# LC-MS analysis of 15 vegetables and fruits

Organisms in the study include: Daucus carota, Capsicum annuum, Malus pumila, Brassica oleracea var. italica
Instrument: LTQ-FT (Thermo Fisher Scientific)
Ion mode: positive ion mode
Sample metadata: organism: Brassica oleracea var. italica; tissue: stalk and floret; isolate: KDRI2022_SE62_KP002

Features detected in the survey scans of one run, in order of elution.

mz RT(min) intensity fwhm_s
608.200 41.65 2.1e4 20
603.240 41.73 5.8e4 20
654.261 41.73 2.6e4 20
207.159 41.73 8.1e3 27
436.223 41.79 1.1e5 23
613.344 41.79 9.7e3 35
664.076 41.86 3.4e4 17
611.014 41.91 1.0e5 17
1364.387 41.91 8.8e4 10
611.301 41.91 8.2e4 21
750.203 41.91 6.7e4 54
611.372 41.91 6.6e4 25
635.118 41.91 6.1e4 21
122.235 41.91 3.9e4 13
562.950 41.91 3.9e4 13
846.073 41.91 3.0e4 34
540.247 41.91 2.8e4 13
611.951 41.91 2.2e4 50
613.057 41.91 1.8e4 21
674.901 41.91 1.8e4 29
749.415 41.91 1.4e4 22
612.552 41.91 1.3e4 13
656.220 41.96 1.2e5 17
633.145 41.96 8.5e4 21
638.121 41.96 8.0e4 17
649.117 41.96 7.7e4 21
630.137 41.96 7.3e4 21
412.209 41.96 6.7e4 17
655.124 41.96 6.2e4 21
773.215 41.96 4.4e4 14
611.409 41.96 4.1e4 13
665.077 41.96 3.4e4 13
613.683 41.96 2.7e4 25
751.771 41.96 2.6e4 33
967.406 41.96 2.6e4 29
616.849 41.96 1.7e4 25
675.749 42.01 6.9e4 82
615.792 42.01 4.4e4 70
1380.946 42.01 2.4e4 29
198.185 42.01 1.7e4 141
1479.419 42.08 4.4e4 19
437.149 42.14 1.1e5 16
308.113 42.14 3.0e4 12
531.172 42.21 2.4e4 21
689.313 42.21 2.1e4 14
693.194 42.21 1.7e4 31
574.025 42.27 6.7e4 25
957.153 42.27 4.5e4 22
558.190 42.33 9.1e4 22
894.219 42.33 7.0e4 17
974.183 42.33 4.4e4 17
533.191 42.33 3.7e4 17
1031.322 42.33 3.3e4 17
517.034 42.33 3.1e4 22
524.136 42.33 2.7e4 17
249.206 42.33 2.4e4 357
391.284 42.33 2.2e4 158
576.025 42.33 1.8e4 17
558.051 42.37 3.7e4 25
387.201 42.37 2.6e4 17
619.228 42.37 2.5e4 21
206.050 42.37 2.2e4 13
520.183 42.37 1.9e4 13
287.222 42.37 1.4e4 29
501.063 42.37 1.4e4 17
513.132 42.42 5.7e4 25
442.134 42.42 2.5e4 20
613.695 42.42 1.8e4 14
874.297 42.50 6.2e4 14
358.169 42.50 4.4e4 14
471.149 42.56 4.6e4 40
943.385 42.66 9.3e4 9
515.291 42.66 2.9e4 9
562.953 42.71 7.1e4 33
438.400 42.71 4.6e4 26
438.043 42.71 3.0e4 23
670.706 42.77 1.2e5 19
676.596 42.77 7.4e4 19
610.568 42.77 7.2e4 26
673.639 42.77 6.2e4 23
438.563 42.77 5.1e4 13
438.470 42.77 4.2e4 15
615.793 42.82 1.1e5 19
204.102 42.82 8.0e4 13
959.676 42.82 7.9e4 26
967.417 42.82 7.8e4 26
611.607 42.82 5.8e4 16
501.159 42.82 5.0e4 72
675.320 42.82 4.0e4 29
677.209 42.98 5.2e4 33
498.260 43.10 8.3e4 18
336.192 43.10 6.8e4 17
394.197 43.10 5.1e4 13
387.128 43.10 1.7e4 18
553.158 43.10 1.7e4 21
404.155 43.18 1.1e5 18
512.203 43.18 1.0e5 21
421.123 43.18 2.9e4 21
503.191 43.33 1.1e5 13
945.367 43.33 2.9e4 21
496.182 43.41 3.7e4 14
540.244 43.49 9.2e4 17
219.101 43.49 2.7e4 12
422.238 43.53 1.3e5 15
450.269 43.53 1.0e5 19
321.108 43.53 8.7e4 24
225.148 43.53 4.9e4 15
683.446 43.53 1.0e4 28
387.201 43.57 8.1e4 19
687.304 43.57 7.5e4 11
427.195 43.57 4.2e4 19
449.078 43.57 4.1e4 28
443.168 43.57 3.1e4 19
894.533 43.57 2.7e4 28
283.060 43.57 2.1e4 12
437.203 43.57 1.1e4 15
533.201 43.62 6.2e4 16
1080.355 43.62 3.7e4 28
466.105 43.62 2.4e4 23
649.380 43.62 1.3e4 14
511.292 43.87 1.1e5 18
841.273 43.87 8.5e4 21
527.285 43.87 5.5e4 19
338.168 43.87 3.6e4 18
679.222 43.87 3.1e4 19
1065.345 43.95 7.2e4 19
431.155 43.95 1.6e4 19
324.718 43.95 1.4e4 32
673.652 43.95 1.1e4 34
809.323 44.02 1.1e5 27
321.108 44.02 8.9e4 23
570.255 44.02 8.2e4 19
751.774 44.02 1.7e4 51
1120.619 44.02 1.7e4 36
282.097 44.11 3.9e4 23
709.231 44.11 3.7e4 40
354.176 44.11 1.4e4 28
287.221 44.11 1.1e4 119
373.128 44.26 4.8e4 22
650.299 44.26 1.6e4 46
728.239 44.33 1.3e5 23
795.659 44.33 7.9e4 13
665.436 44.33 4.0e4 82
723.367 44.33 1.3e4 23
429.133 44.41 2.5e4 18
531.171 44.48 8.2e4 23
599.379 44.48 2.7e4 32
429.259 44.57 1.3e5 19
403.138 44.57 9.3e4 19
171.076 44.57 2.4e4 147
718.352 44.63 5.9e4 14
563.286 44.63 2.0e4 37
303.049 44.72 7.4e4 19
590.275 44.72 7.2e4 19
263.164 44.72 7.1e4 19
334.222 44.72 5.8e4 19
500.176 44.72 5.7e4 19
750.201 44.72 3.7e4 68
391.284 44.72 2.3e4 141
674.478 44.79 5.8e4 21
687.340 44.98 9.5e4 20
252.087 44.98 4.0e4 24
417.106 44.98 3.1e4 29
324.206 44.98 3.1e4 145
610.565 44.98 2.2e4 41
353.170 45.05 1.2e5 24
501.160 45.05 1.0e5 24
582.217 45.12 5.2e4 16
373.128 45.12 4.8e4 16
737.226 45.12 2.9e4 27
384.186 45.20 8.8e4 16
349.149 45.20 5.5e4 16
369.117 45.20 4.6e4 25
840.263 45.20 4.2e4 16
515.178 45.20 2.7e4 16
534.185 45.20 2.2e4 16
265.143 45.20 1.8e4 16
707.218 45.25 4.8e4 20
650.303 45.25 1.1e4 16
611.161 45.32 7.3e4 16
613.688 45.51 1.3e5 19
657.051 45.51 1.3e5 18
967.418 45.51 1.3e5 26
615.789 45.51 1.2e5 26
131.469 45.51 1.1e5 15
656.967 45.51 9.7e4 22
736.511 45.51 9.4e4 30
657.696 45.51 9.3e4 18
847.066 45.51 8.5e4 26
656.842 45.51 7.1e4 22
656.800 45.51 7.0e4 11
163.039 45.51 6.2e4 14
751.764 45.51 5.7e4 27
656.591 45.51 5.5e4 11
496.133 45.57 1.1e5 18
330.672 45.57 1.0e5 18
1120.600 45.57 1.0e5 31
275.176 45.57 8.7e4 18
657.657 45.57 7.8e4 18
656.758 45.57 7.3e4 15
657.777 45.57 6.9e4 18
679.225 45.64 6.6e4 16
699.242 45.64 3.3e4 11
755.239 45.83 1.1e5 20
275.139 45.90 7.0e4 16
324.207 45.90 3.4e4 1664
610.564 45.90 2.9e4 32
421.260 45.97 1.1e5 13
525.307 45.97 9.4e4 17
323.124 45.97 9.0e4 27
698.238 45.97 5.6e4 22
198.185 45.97 1.8e4 18
394.113 46.04 1.1e5 28
419.170 46.04 7.9e4 18
598.248 46.04 6.2e4 18
401.160 46.04 5.0e4 18
531.171 46.04 4.6e4 25
351.155 46.04 2.5e4 23
1127.634 46.04 2.0e4 35
737.229 46.30 8.9e4 27
501.159 46.48 5.8e4 26
725.230 46.56 1.3e5 20
290.196 46.56 1.0e5 20
237.148 46.56 8.1e4 20
442.080 46.56 4.5e4 20
671.344 46.65 1.1e5 21
641.332 46.73 1.2e5 16
663.214 46.73 3.9e4 26
434.133 46.73 2.5e4 20
869.271 46.82 6.4e4 47
417.106 46.82 4.1e4 20
373.127 46.82 3.7e4 25
635.271 46.91 1.0e5 29
465.269 46.91 2.9e4 34
369.155 46.91 9.2e3 26
707.217 46.98 7.2e4 39
336.108 46.98 6.4e4 24
353.134 46.98 4.0e4 18
203.128 46.98 3.6e4 18
381.165 46.98 2.6e4 18
287.221 46.98 1.0e4 24
612.375 47.05 4.9e4 21
547.274 47.05 3.7e4 17
457.170 47.05 1.8e4 22
839.259 47.13 1.3e5 17
475.181 47.13 5.7e4 21
656.402 47.13 2.6e4 23
431.275 47.20 5.8e4 16
737.229 47.26 5.4e4 43
325.124 47.26 4.6e4 19
674.481 47.26 3.8e4 43
1124.108 47.26 1.7e4 71
207.065 47.31 7.9e4 13
800.292 47.31 7.7e4 13
777.222 47.31 7.2e4 21
675.748 47.31 7.0e4 76
793.195 47.31 6.3e4 13
750.204 47.31 6.0e4 72
774.713 47.31 3.9e4 13
808.148 47.31 3.9e4 13
736.507 47.31 2.2e4 39
962.242 47.37 3.8e4 97
779.205 47.37 3.2e4 17
967.413 47.37 2.7e4 94
847.070 47.37 2.7e4 49
844.270 47.37 2.5e4 21
471.152 47.42 7.8e4 18
641.169 47.42 2.9e4 19
697.231 47.55 5.6e4 21
358.132 47.55 3.5e4 17
617.259 47.55 2.6e4 38
388.160 47.62 6.6e4 17
465.269 47.62 2.5e4 24
265.180 47.70 3.8e4 24
695.216 47.70 3.0e4 20
283.190 47.77 1.1e5 16
398.194 47.77 4.4e4 20
747.208 47.83 6.4e4 29
610.566 47.83 3.6e4 24
677.204 47.83 2.2e4 34
846.064 47.83 1.7e4 46
1466.486 47.89 1.2e5 20
763.185 47.89 7.2e4 24
752.187 47.89 5.5e4 15
778.140 47.89 5.4e4 20
748.639 47.89 4.3e4 24
568.324 47.89 4.1e4 24
402.605 47.89 3.9e4 24
744.706 47.89 3.8e4 20
410.590 47.89 3.1e4 20
814.275 47.89 2.7e4 29
769.200 47.89 2.5e4 20
786.281 47.89 2.3e4 20
358.168 47.89 2.3e4 15
1120.594 47.89 2.0e4 25
502.103 47.89 1.9e4 24
707.217 47.96 4.8e4 34
522.245 48.03 8.8e4 17
638.394 48.03 2.1e4 38
631.370 48.10 2.0e4 26
439.243 48.10 1.9e4 116
287.221 48.10 1.1e4 40
899.282 48.18 4.2e4 14
586.176 48.18 4.2e4 18
409.185 48.25 1.1e4 22
717.200 48.32 4.3e4 17
337.222 48.32 3.8e4 16
733.173 48.32 3.8e4 20
717.348 48.32 2.7e4 37
467.285 48.32 2.6e4 17
745.438 48.32 2.4e4 17
613.692 48.32 1.9e4 36
748.135 48.32 1.7e4 17
934.295 48.39 4.0e4 16
440.240 48.47 2.9e4 18
475.180 48.52 1.1e5 22
457.170 48.52 7.7e4 18
528.150 48.52 7.3e4 19
371.206 48.52 5.3e4 19
492.207 48.52 4.6e4 14
474.138 48.52 1.7e4 14
737.228 48.56 5.4e4 23
391.284 48.56 2.6e4 1469
544.202 48.56 2.6e4 14
489.165 48.56 1.3e4 19
535.108 48.70 6.3e4 18
870.269 48.70 3.6e4 18
305.065 48.70 1.7e4 18
524.202 48.70 1.2e4 21
468.117 48.78 1.1e5 29
747.322 48.78 3.5e4 17
638.392 48.78 2.0e4 36
1120.609 48.78 1.4e4 18
723.213 48.86 6.6e4 17
809.329 48.86 2.5e4 28
964.822 48.86 2.4e4 86
649.868 48.86 2.1e4 40
967.414 48.86 1.8e4 85
959.659 48.86 1.3e4 31
750.335 48.86 9.7e3 48
449.112 48.86 8.5e3 34
368.191 48.91 3.9e4 16
574.282 48.91 3.5e4 16
632.286 48.91 1.5e4 26
670.707 48.91 1.4e4 138
474.233 48.98 1.1e5 21
572.270 48.98 6.1e4 16
479.188 48.98 4.8e4 16
495.162 48.98 4.6e4 21
439.196 48.98 4.6e4 16
398.194 48.98 3.7e4 18
560.271 48.98 3.2e4 29
610.565 48.98 2.0e4 124
471.149 48.98 1.7e4 35
501.316 48.98 7.8e3 52
522.245 49.04 5.3e4 18
616.292 49.04 1.5e4 30
225.076 49.13 1.1e5 22
707.218 49.13 9.7e4 26
207.065 49.13 2.7e4 22
671.962 49.13 2.2e4 115
751.761 49.13 1.2e4 26
392.283 49.13 7.1e3 46
885.280 49.28 9.8e4 22
1144.396 49.28 4.8e4 17
855.269 49.28 2.1e4 17
339.108 49.34 3.3e4 17
613.766 49.34 2.1e4 16
899.323 49.41 2.3e4 16
987.331 49.49 8.4e4 19
687.339 49.49 1.8e4 81
331.139 49.49 1.6e4 23
446.133 49.55 8.3e4 23
429.106 49.55 7.1e4 23
411.095 49.55 3.6e4 27
263.128 49.55 2.4e4 19
349.149 49.55 1.7e4 19
207.159 49.55 8.7e3 86
195.065 49.55 8.6e3 14
712.244 49.60 4.9e4 16
869.272 49.60 3.2e4 27
570.340 49.60 3.1e4 16
751.777 49.60 9.5e3 27
502.348 49.66 5.5e4 16
440.240 49.66 3.2e4 19
732.274 49.66 3.0e4 16
421.269 49.73 9.5e4 20
479.272 49.73 7.4e4 17
495.246 49.73 4.8e4 17
295.117 49.73 3.5e4 24
807.293 49.73 2.0e4 29
839.150 49.73 1.1e4 37
459.222 49.81 1.3e5 17
603.281 49.81 4.6e4 13
435.129 49.81 4.2e4 13
693.206 49.81 3.9e4 25
834.558 49.81 3.4e4 25
675.748 49.81 3.3e4 26
881.546 49.81 2.1e4 17
967.424 49.81 1.6e4 29
